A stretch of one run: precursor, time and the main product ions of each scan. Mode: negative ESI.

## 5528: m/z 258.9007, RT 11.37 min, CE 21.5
mz:200.8582 int:100, mz:99.9241 int:5

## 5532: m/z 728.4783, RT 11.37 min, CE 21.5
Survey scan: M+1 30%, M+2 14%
mz:158.9744 int:100, mz:115.9194 int:35, mz:100.9321 int:14, mz:279.2334 int:9, mz:682.5319 int:6, mz:219.1180 int:6, mz:151.8343 int:5, mz:669.3631 int:4, mz:635.3590 int:4

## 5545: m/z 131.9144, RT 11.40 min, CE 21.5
mz:115.9193 int:100, mz:99.9243 int:16, mz:100.9319 int:8

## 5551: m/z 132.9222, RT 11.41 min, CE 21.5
mz:115.9193 int:100, mz:132.9221 int:20, mz:100.9321 int:5, mz:116.9195 int:5

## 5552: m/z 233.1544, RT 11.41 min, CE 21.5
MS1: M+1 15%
mz:233.1543 int:100, mz:219.1038 int:5, mz:188.9414 int:2, mz:219.1238 int:2, mz:65.8822 int:2, mz:113.0655 int:2, mz:163.1948 int:2

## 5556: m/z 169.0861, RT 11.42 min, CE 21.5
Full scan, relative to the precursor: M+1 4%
mz:125.0959 int:100, mz:169.0865 int:32, mz:71.0486 int:12, mz:60.0290 int:6

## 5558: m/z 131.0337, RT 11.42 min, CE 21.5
mz:113.9249 int:100, mz:99.9243 int:37, mz:87.0435 int:20, mz:85.0646 int:13, mz:131.0332 int:12, mz:126.8483 int:9, mz:69.9213 int:7

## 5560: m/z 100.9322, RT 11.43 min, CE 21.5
mz:100.9322 int:100, mz:71.1832 int:2, mz:71.1875 int:2

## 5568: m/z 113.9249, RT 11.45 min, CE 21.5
mz:113.9248 int:100, mz:69.9976 int:98, mz:68.9942 int:96, mz:97.9299 int:15

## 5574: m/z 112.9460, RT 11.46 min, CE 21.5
mz:68.9942 int:100

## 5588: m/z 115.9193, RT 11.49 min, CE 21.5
mz:115.9193 int:100, mz:99.9243 int:10

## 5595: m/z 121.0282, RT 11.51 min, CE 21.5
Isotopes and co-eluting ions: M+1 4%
mz:121.0281 int:100, mz:97.2668 int:9, mz:106.8350 int:2

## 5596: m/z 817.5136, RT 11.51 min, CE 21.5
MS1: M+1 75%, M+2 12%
mz:817.5152 int:100, mz:767.5443 int:8, mz:369.8612 int:4, mz:788.9765 int:3, mz:586.0971 int:3, mz:329.8090 int:3, mz:656.3089 int:3, mz:280.2336 int:3, mz:181.9581 int:3, mz:595.8799 int:3,
mz:558.5887 int:3

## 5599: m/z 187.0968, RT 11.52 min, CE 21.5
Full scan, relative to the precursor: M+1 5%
mz:187.0968 int:100, mz:125.0959 int:38, mz:70.9261 int:21, mz:143.8976 int:10, mz:159.8927 int:9, mz:158.8918 int:9, mz:65.8987 int:4, mz:120.8630 int:4, mz:53.0443 int:4, mz:56.0635 int:3

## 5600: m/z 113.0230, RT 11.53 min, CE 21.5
mz:68.9942 int:100

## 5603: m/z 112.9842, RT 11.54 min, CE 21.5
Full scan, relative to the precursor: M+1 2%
mz:68.9942 int:100, mz:112.9842 int:10

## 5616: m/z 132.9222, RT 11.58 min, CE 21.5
mz:115.9193 int:100, mz:132.9223 int:17, mz:100.9324 int:6, mz:116.9197 int:4

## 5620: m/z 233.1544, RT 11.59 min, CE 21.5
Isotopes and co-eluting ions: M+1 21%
mz:233.1544 int:100, mz:219.0175 int:4, mz:97.2649 int:4, mz:140.2912 int:2, mz:227.4598 int:2, mz:205.5014 int:2, mz:125.5517 int:2, mz:72.8329 int:2, mz:143.7541 int:2, mz:182.3370 int:2,
mz:215.2381 int:2, mz:162.5990 int:2, mz:59.1070 int:2

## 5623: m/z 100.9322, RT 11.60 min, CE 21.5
mz:100.9321 int:100, mz:70.8848 int:10, mz:70.8889 int:6

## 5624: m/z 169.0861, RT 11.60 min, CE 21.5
mz:125.0959 int:100, mz:169.0850 int:40, mz:71.0487 int:10, mz:125.0599 int:9, mz:141.0911 int:8, mz:67.0800 int:7, mz:66.8878 int:6, mz:59.0630 int:6

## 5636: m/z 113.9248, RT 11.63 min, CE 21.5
mz:68.9942 int:100, mz:69.9975 int:73, mz:113.9249 int:51, mz:97.9297 int:8, mz:94.9430 int:6, mz:50.0519 int:5

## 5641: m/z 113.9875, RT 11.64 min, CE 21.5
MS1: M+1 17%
mz:68.9942 int:100, mz:69.9976 int:88, mz:113.9874 int:20, mz:97.9297 int:10, mz:70.9606 int:6, mz:58.9509 int:6

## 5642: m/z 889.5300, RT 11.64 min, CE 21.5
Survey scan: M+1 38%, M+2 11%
mz:112.9842 int:100, mz:68.9942 int:12

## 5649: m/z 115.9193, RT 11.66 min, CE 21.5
mz:115.9193 int:100, mz:99.9242 int:10

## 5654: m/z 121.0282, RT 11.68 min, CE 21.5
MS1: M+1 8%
mz:121.0281 int:100, mz:71.1353 int:10, mz:59.2940 int:3, mz:52.2911 int:3, mz:50.7193 int:3, mz:56.4400 int:2

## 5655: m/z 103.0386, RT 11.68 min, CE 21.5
mz:57.0330 int:100, mz:103.0385 int:47, mz:97.2641 int:42, mz:79.1413 int:17, mz:61.8012 int:17, mz:52.8796 int:15, mz:82.6628 int:15

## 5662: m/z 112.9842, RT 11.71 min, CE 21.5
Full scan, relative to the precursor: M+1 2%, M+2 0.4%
mz:68.9942 int:100, mz:112.9842 int:11

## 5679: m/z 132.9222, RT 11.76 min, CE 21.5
mz:115.9193 int:100, mz:132.9222 int:20, mz:116.9195 int:5

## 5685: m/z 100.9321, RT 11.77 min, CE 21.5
mz:100.9322 int:100, mz:70.1914 int:10, mz:70.1957 int:10, mz:73.5923 int:2, mz:79.4749 int:2, mz:56.3083 int:2, mz:66.4399 int:2

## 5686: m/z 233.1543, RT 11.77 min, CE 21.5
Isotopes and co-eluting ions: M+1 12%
mz:233.1542 int:100, mz:219.0699 int:4, mz:83.0484 int:3, mz:188.9419 int:3, mz:77.1051 int:2, mz:102.0243 int:2, mz:154.9095 int:2, mz:59.9037 int:2

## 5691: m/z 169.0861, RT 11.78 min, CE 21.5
mz:125.0958 int:100, mz:70.3044 int:54, mz:169.0860 int:31, mz:99.9375 int:7, mz:80.7206 int:7, mz:79.4712 int:6, mz:75.1121 int:6, mz:65.5971 int:6, mz:109.7494 int:6, mz:50.6093 int:5

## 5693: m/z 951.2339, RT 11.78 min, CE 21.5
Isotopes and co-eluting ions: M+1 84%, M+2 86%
mz:165.0397 int:100, mz:91.0206 int:96, mz:223.0280 int:45, mz:239.0595 int:39, mz:297.0479 int:11, mz:149.9359 int:6, mz:638.6541 int:5, mz:92.8653 int:5, mz:335.3994 int:5, mz:248.9040 int:5,
mz:74.9894 int:4, mz:100.8509 int:4

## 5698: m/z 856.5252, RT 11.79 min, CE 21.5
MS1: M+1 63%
mz:158.9744 int:100, mz:115.9192 int:44, mz:100.9321 int:14

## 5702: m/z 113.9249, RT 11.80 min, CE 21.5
mz:68.9942 int:100, mz:113.9249 int:94, mz:69.9975 int:90, mz:88.0690 int:6, mz:71.0356 int:6, mz:85.9706 int:6, mz:66.9534 int:6

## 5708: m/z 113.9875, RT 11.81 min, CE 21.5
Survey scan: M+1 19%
mz:68.9942 int:100, mz:69.9976 int:84, mz:113.9874 int:21, mz:94.9781 int:6, mz:86.9700 int:6, mz:97.9296 int:6

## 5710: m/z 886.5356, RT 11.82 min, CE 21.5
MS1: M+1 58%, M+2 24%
mz:158.9744 int:100, mz:115.9193 int:42, mz:100.9321 int:24

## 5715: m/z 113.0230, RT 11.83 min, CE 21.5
mz:68.9942 int:100

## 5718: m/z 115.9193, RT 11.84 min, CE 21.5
mz:115.9193 int:100, mz:99.9243 int:11

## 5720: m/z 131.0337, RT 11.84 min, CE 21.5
mz:113.9251 int:100, mz:87.0437 int:73, mz:99.9241 int:49, mz:131.0333 int:48, mz:85.0641 int:27, mz:98.0273 int:24, mz:59.0484 int:20

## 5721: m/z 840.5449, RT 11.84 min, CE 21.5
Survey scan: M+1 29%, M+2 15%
mz:112.9842 int:100, mz:68.9943 int:10

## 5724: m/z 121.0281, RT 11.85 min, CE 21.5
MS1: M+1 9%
mz:121.0281 int:100, mz:70.7792 int:10, mz:70.7746 int:3, mz:71.1386 int:3, mz:94.1399 int:2

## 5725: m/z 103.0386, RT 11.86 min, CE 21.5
mz:57.0331 int:100, mz:103.0384 int:58, mz:59.0487 int:33, mz:69.0491 int:22

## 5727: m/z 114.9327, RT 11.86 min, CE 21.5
mz:114.9327 int:100, mz:99.9242 int:71, mz:68.9942 int:58, mz:93.9823 int:7

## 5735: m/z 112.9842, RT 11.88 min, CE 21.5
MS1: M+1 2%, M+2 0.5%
mz:68.9942 int:100, mz:112.9842 int:10

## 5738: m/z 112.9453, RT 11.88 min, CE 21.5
mz:68.9942 int:100

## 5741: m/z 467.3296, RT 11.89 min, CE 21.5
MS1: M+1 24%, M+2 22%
mz:467.3297 int:100, mz:423.3419 int:12, mz:71.1987 int:10, mz:51.9264 int:7, mz:71.1946 int:6, mz:236.4037 int:4, mz:127.6490 int:3, mz:123.2776 int:3, mz:61.6383 int:3, mz:61.6781 int:3,
mz:64.4271 int:3, mz:74.7462 int:3

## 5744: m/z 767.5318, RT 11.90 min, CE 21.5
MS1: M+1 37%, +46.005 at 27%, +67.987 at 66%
mz:767.5361 int:100, mz:279.2330 int:36, mz:281.2484 int:33, mz:277.2172 int:31, mz:282.2519 int:21, mz:280.2367 int:18, mz:278.2212 int:17, mz:255.2336 int:13, mz:511.2924 int:7, mz:683.4496 int:3,
mz:505.3069 int:2, mz:241.2738 int:2, mz:306.3242 int:2, mz:262.1275 int:2

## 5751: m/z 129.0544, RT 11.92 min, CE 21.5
mz:85.0280 int:100, mz:108.1334 int:73, mz:58.9809 int:62, mz:69.0505 int:53

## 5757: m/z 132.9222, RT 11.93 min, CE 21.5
mz:115.9193 int:100, mz:132.9221 int:21, mz:116.9193 int:6, mz:100.9321 int:5

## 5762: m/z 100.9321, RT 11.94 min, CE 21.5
mz:100.9321 int:100, mz:70.4566 int:8, mz:70.4609 int:7, mz:92.8125 int:2, mz:91.5616 int:2, mz:60.1223 int:2

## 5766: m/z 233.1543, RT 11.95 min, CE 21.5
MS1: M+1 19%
mz:233.1543 int:100, mz:83.0486 int:3, mz:219.2644 int:2, mz:219.2467 int:2, mz:86.0446 int:2, mz:55.9094 int:2

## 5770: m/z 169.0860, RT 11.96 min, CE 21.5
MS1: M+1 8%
mz:125.0959 int:100, mz:169.0861 int:43, mz:71.0487 int:11, mz:53.9694 int:8, mz:97.0647 int:7, mz:139.1502 int:7, mz:52.9657 int:7

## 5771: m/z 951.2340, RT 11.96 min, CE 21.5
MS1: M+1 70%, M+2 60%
mz:165.0399 int:100, mz:91.0206 int:77, mz:223.0281 int:48, mz:239.0600 int:32, mz:297.0454 int:12, mz:313.0791 int:6, mz:416.7359 int:5, mz:471.0466 int:5, mz:643.7941 int:5, mz:442.2540 int:4,
mz:356.9182 int:4, mz:280.0201 int:4, mz:463.6861 int:4

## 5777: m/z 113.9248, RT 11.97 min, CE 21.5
mz:68.9942 int:100, mz:113.9248 int:97, mz:69.9975 int:82, mz:57.0165 int:6, mz:77.0058 int:5, mz:74.8910 int:4

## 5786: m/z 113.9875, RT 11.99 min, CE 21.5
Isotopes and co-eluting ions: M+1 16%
mz:68.9942 int:100, mz:69.9975 int:92, mz:113.9877 int:19, mz:97.9298 int:14

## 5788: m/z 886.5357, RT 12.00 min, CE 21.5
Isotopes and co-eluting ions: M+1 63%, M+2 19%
mz:158.9744 int:100, mz:115.9193 int:46, mz:100.9322 int:24

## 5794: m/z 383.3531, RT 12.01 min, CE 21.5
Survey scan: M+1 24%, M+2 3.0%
mz:383.3530 int:100, mz:337.3461 int:1

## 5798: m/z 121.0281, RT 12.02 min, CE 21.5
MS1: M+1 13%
mz:121.0281 int:100, mz:70.7786 int:12, mz:64.7611 int:3, mz:101.7858 int:2, mz:84.0712 int:2, mz:61.6062 int:2, mz:70.6038 int:2

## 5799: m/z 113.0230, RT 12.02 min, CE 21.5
mz:68.9942 int:100

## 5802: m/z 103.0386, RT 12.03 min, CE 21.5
mz:57.0331 int:100, mz:103.0385 int:27, mz:59.0485 int:21

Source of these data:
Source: Solanum lycopersicum
MS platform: Thermo Q Exactive Plus Orbitrap
Preparation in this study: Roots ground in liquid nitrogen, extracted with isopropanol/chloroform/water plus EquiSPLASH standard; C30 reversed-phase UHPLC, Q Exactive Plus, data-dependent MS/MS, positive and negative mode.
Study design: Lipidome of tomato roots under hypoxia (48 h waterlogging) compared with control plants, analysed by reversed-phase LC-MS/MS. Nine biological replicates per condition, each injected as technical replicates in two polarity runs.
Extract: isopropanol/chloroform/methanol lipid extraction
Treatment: hypoxia (48 h waterlogging)
Method: C30 reversed phase, negative mode
Material: roots
Strain: Moneymaker
Data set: Hypoxia-driven dynamics of tomato root lipidome
Accession: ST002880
